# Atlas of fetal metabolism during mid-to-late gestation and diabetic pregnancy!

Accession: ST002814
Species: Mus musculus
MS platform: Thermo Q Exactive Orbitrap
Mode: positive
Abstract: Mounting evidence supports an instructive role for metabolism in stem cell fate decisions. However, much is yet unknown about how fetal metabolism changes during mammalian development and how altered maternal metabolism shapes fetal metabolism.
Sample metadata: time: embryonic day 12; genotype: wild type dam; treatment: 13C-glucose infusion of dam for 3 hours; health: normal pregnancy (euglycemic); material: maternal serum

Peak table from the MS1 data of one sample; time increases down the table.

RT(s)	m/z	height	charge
905	210.0714	5.4e3	-
905	289.9329	5.3e3	-
905	91.0540	4.8e3	-
905	251.9926	4.8e3	-
908	197.0164	8.0e4	-
908	351.9360	5.2e4	1
908	274.9931	3.8e4	-
908	375.9360	3.6e4	1
908	141.1131	1.4e4	-
908	454.8673	1.4e4	-
908	311.9437	1.4e4	-
908	432.8858	1.3e4	-
908	212.0517	1.0e4	-
908	414.8753	7.3e3	-
908	252.0481	6.9e3	-
908	223.9792	6.7e3	-
908	155.9897	6.5e3	-
908	188.0913	5.7e3	-
908	117.0910	4.8e3	-
908	447.9239	4.4e3	-
908	240.1699	3.8e3	-
912	269.0037	1.6e4	-
912	120.0235	1.5e4	-
912	256.9826	1.1e4	-
912	257.9665	1.0e4	-
912	216.0473	1.0e4	-
912	240.0471	1.0e4	-
912	744.6782	6.9e3	-
912	572.8243	5.3e3	-
912	262.1230	4.8e3	-
912	453.8789	4.8e3	-
915	198.0004	3.8e4	-
915	541.0414	6.1e3	-
915	199.9970	5.9e3	-
915	316.9900	5.6e3	-
919	378.8991	3.0e4	-
919	233.9669	2.2e4	-
919	174.0005	2.0e4	-
919	173.0165	1.7e4	-
919	294.0241	1.0e4	-
